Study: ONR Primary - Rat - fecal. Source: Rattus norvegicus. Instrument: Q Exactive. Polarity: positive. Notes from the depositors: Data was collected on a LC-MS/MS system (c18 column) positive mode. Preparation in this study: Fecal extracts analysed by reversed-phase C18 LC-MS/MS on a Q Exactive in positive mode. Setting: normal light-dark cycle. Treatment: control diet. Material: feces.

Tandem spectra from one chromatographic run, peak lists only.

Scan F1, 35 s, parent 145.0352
122.019 <100%>; 84.960 <65%>; 121.966 <14%>; 102.970 <12%>; 97.008 <9%>; 126.955 <3%>; 85.963 <3%>; 87.100 <3%>; 78.997 <2%>; 56.965 <2%>; 128.019 <2%>

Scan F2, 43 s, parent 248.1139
248.114 <100%>; 84.960 <26%>; 192.911 <21%>; 210.921 <15%>; 230.104 <12%>; 174.900 <11%>; 224.928 <4%>; 220.905 <3%>; 215.081 <3%>; 238.917 <3%>; 217.095 <3%>; 205.127 <3%>; 80.939 <2%>

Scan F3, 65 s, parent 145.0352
122.019 <100%>; 84.960 <74%>; 121.966 <19%>; 102.970 <12%>; 97.008 <3%>; 120.980 <3%>; 100.112 <3%>; 126.955 <2%>; 62.930 <2%>

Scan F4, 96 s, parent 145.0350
122.019 <100%>; 84.960 <67%>; 121.966 <19%>; 102.970 <12%>; 97.008 <7%>; 120.981 <6%>; 85.963 <2%>

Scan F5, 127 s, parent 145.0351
122.019 <100%>; 84.960 <67%>; 121.966 <20%>; 102.970 <10%>; 97.008 <7%>; 62.930 <5%>; 85.963 <3%>; 120.981 <3%>; 100.112 <3%>; 145.035 <2%>

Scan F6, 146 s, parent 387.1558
387.156 <100%>; 89.060 <20%>; 133.086 <7%>; 343.130 <6%>

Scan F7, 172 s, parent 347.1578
347.157 <100%>; 204.063 <30%>; 311.199 <22%>; 222.074 <7%>; 145.102 <7%>; 287.199 <7%>; 185.133 <7%>; 316.832 <6%>

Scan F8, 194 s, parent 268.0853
245.070 <100%>; 227.059 <55%>; 263.080 <38%>; 209.049 <7%>; 171.033 <6%>; 189.043 <6%>; 207.101 <5%>; 246.071 <3%>

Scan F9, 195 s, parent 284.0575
261.042 <100%>; 243.032 <13%>; 187.006 <12%>; 225.021 <4%>; 163.978 <4%>; 261.957 <4%>; 229.289 <3%>; 107.049 <3%>; 174.206 <3%>; 72.938 <3%>; 73.072 <3%>

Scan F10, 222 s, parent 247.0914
247.092 <100%>; 124.087 <24%>; 201.163 <6%>; 162.137 <5%>; 136.936 <5%>; 125.095 <5%>

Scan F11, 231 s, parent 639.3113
345.155 <100%>; 224.066 <96%>; 212.066 <67%>; 389.145 <58%>; 514.228 <44%>; 470.238 <20%>; 346.159 <13%>; 639.311 <10%>; 337.151 <6%>; 390.148 <6%>; 515.236 <5%>; 225.071 <3%>; 213.070 <3%>

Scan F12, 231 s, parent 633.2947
383.128 <100%>; 401.138 <59%>; 508.215 <40%>; 633.300 <20%>; 384.132 <9%>; 224.059 <7%>; 254.071 <7%>; 134.097 <7%>; 524.454 <5%>; 376.683 <4%>; 580.123 <4%>; 225.824 <4%>; 83.088 <4%>

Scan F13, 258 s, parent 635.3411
331.163 <100%>; 202.084 <41%>; 148.073 <23%>; 327.168 <21%>; 206.079 <20%>; 204.063 <10%>; 439.953 <5%>; 217.956 <4%>; 262.729 <4%>; 118.954 <4%>

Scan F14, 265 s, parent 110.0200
87.004 <100%>; 67.055 <11%>; 77.999 <10%>; 96.009 <10%>; 88.004 <4%>; 81.070 <3%>

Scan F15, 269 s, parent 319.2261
273.221 <100%>; 255.210 <55%>; 91.054 <38%>; 109.101 <25%>; 301.217 <24%>; 147.117 <23%>; 228.232 <23%>; 107.086 <20%>; 95.086 <13%>; 121.101 <13%>; 58.066 <13%>; 69.070 <11%>; 223.148 <10%>; 159.117 <10%>

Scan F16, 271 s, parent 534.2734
447.243 <100%>; 511.255 <74%>; 465.253 <64%>; 362.232 <44%>; 429.230 <36%>; 411.221 <17%>; 493.247 <15%>; 448.241 <10%>; 438.162 <8%>; 466.250 <8%>; 452.806 <7%>; 94.956 <7%>; 51.996 <5%>

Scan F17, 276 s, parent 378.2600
269.190 <100%>; 315.195 <89%>; 337.178 <63%>; 251.180 <43%>; 355.189 <34%>; 297.186 <12%>; 195.117 <8%>; 356.191 <8%>; 163.114 <7%>; 315.950 <6%>; 215.153 <6%>; 91.969 <6%>

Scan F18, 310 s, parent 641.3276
224.066 <100%>; 337.150 <61%>; 212.066 <39%>; 315.167 <19%>; 349.150 <10%>; 338.154 <5%>; 225.069 <5%>; 641.329 <2%>; 213.069 <2%>

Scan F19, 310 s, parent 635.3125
349.144 <100%>; 367.154 <26%>; 224.059 <24%>; 331.134 <16%>; 510.230 <14%>; 350.147 <9%>; 242.070 <8%>; 456.218 <8%>; 385.143 <8%>; 343.139 <7%>; 254.070 <3%>; 180.102 <2%>; 164.047 <2%>

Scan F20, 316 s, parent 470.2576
447.242 <100%>; 429.231 <19%>; 448.246 <14%>; 430.233 <4%>; 80.948 <4%>; 253.195 <2%>; 126.974 <2%>

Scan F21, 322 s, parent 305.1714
305.173 <100%>; 180.102 <45%>; 59.990 <6%>; 267.003 <6%>; 154.183 <6%>

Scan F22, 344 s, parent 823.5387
449.257 <100%>; 431.247 <68%>; 413.237 <47%>; 467.269 <13%>; 450.263 <6%>; 395.227 <5%>; 432.254 <3%>; 604.565 <3%>; 407.821 <3%>; 91.911 <3%>; 113.019 <3%>; 81.966 <3%>; 151.171 <3%>; 59.982 <3%>

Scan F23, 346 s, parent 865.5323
80.948 <100%>; 473.240 <45%>; 437.262 <18%>; 474.242 <10%>; 91.911 <9%>; 718.956 <3%>; 82.945 <3%>; 815.105 <3%>; 152.913 <2%>; 229.139 <2%>; 257.247 <2%>

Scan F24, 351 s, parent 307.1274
307.128 <100%>; 159.039 <72%>; 136.878 <2%>; 95.902 <2%>

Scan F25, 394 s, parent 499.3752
499.381 <100%>; 90.977 <40%>; 158.964 <12%>; 347.256 <8%>; 475.409 <7%>; 335.029 <7%>; 434.027 <7%>; 150.188 <6%>; 161.187 <6%>; 82.899 <6%>

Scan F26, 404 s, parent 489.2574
421.269 <100%>; 489.258 <22%>; 90.977 <20%>; 422.273 <15%>; 82.945 <6%>; 80.948 <6%>; 191.048 <5%>; 229.035 <4%>; 91.913 <4%>; 75.027 <3%>; 91.015 <3%>; 58.964 <2%>

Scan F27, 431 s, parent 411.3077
411.308 <100%>; 343.220 <25%>; 80.948 <14%>; 216.923 <5%>; 90.976 <4%>; 294.827 <4%>; 177.888 <3%>; 133.875 <3%>

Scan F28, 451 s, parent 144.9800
121.966 <100%>; 62.929 <18%>; 103.956 <12%>; 144.982 <6%>

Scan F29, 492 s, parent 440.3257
440.326 <100%>; 158.034 <20%>; 90.977 <16%>; 305.283 <5%>; 93.129 <3%>

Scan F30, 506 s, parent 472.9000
64.978 <100%>; 200.952 <94%>; 90.977 <15%>; 80.896 <4%>; 361.926 <4%>; 228.270 <4%>; 56.938 <3%>

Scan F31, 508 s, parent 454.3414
454.342 <100%>; 172.050 <14%>; 305.283 <10%>; 319.120 <2%>; 255.977 <2%>; 253.169 <2%>; 320.853 <2%>; 190.104 <2%>; 342.921 <2%>; 346.947 <2%>; 237.807 <2%>; 72.976 <2%>; 193.181 <2%>; 64.930 <1%>

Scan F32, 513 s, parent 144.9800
121.966 <100%>; 62.929 <20%>; 103.956 <12%>; 144.982 <6%>

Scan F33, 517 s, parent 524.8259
184.889 <100%>; 252.877 <67%>; 320.865 <28%>; 254.853 <7%>; 250.984 <7%>; 81.869 <6%>; 75.984 <6%>

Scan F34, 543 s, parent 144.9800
121.966 <100%>; 62.930 <20%>; 103.956 <12%>; 144.982 <5%>

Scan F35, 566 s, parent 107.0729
107.073 <100%>; 55.730 <7%>; 96.848 <7%>; 82.715 <6%>; 87.804 <6%>; 57.079 <6%>; 56.539 <6%>; 52.758 <5%>

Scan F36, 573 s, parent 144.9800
121.966 <100%>; 62.929 <17%>; 103.956 <11%>; 144.982 <7%>

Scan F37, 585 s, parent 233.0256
104.009 <100%>; 87.977 <72%>; 147.014 <31%>; 105.004 <13%>; 91.911 <12%>; 174.128 <8%>; 123.835 <8%>; 108.959 <6%>

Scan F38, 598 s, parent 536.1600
299.061 <100%>; 167.055 <45%>; 91.057 <21%>; 149.045 <18%>; 344.976 <13%>; 195.971 <12%>; 281.051 <11%>; 73.047 <11%>; 239.094 <11%>; 300.062 <10%>; 415.038 <10%>; 263.958 <8%>; 359.029 <6%>; 331.946 <5%>

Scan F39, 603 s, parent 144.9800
121.966 <100%>; 62.929 <19%>; 103.956 <12%>; 144.982 <6%>

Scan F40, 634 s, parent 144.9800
121.966 <100%>; 62.929 <18%>; 103.956 <12%>; 144.982 <6%>

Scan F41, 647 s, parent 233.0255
104.008 <100%>; 87.977 <55%>; 147.014 <12%>; 105.004 <10%>; 88.884 <5%>

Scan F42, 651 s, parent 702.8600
226.952 <100%>; 90.977 <50%>; 158.964 <37%>; 362.925 <8%>; 322.145 <4%>; 315.280 <4%>; 357.063 <4%>; 102.077 <4%>; 180.884 <4%>; 87.965 <3%>

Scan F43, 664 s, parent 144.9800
121.966 <100%>; 62.929 <19%>; 103.956 <12%>; 144.982 <7%>

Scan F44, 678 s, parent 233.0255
104.008 <100%>; 87.977 <64%>; 147.015 <34%>; 105.004 <10%>; 174.129 <7%>; 63.946 <5%>; 51.030 <5%>

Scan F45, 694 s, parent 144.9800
121.966 <100%>; 62.930 <17%>; 103.956 <12%>; 144.982 <6%>

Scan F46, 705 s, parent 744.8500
200.952 <100%>; 64.978 <61%>; 336.927 <22%>; 404.913 <5%>; 250.935 <3%>; 90.977 <2%>; 158.964 <2%>; 424.753 <2%>

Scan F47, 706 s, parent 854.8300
174.953 <100%>; 200.952 <68%>; 310.927 <50%>; 64.978 <40%>; 378.917 <23%>; 242.940 <17%>; 90.977 <17%>; 158.964 <8%>; 226.952 <6%>; 656.924 <4%>

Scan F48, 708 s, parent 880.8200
200.952 <100%>; 64.978 <44%>; 336.926 <20%>; 226.952 <12%>; 90.977 <11%>; 158.964 <9%>; 472.907 <4%>; 91.912 <3%>; 404.915 <3%>; 749.941 <3%>; 718.371 <2%>; 715.984 <2%>; 132.962 <2%>; 487.052 <2%>

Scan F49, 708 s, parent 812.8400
200.952 <100%>; 64.978 <49%>; 336.926 <17%>; 90.976 <9%>; 226.952 <9%>; 158.964 <6%>; 404.916 <3%>

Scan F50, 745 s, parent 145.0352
122.019 <100%>; 121.966 <44%>; 84.960 <29%>; 62.929 <9%>; 97.008 <7%>; 102.970 <7%>; 126.956 <7%>; 104.009 <4%>; 103.956 <3%>; 120.981 <2%>
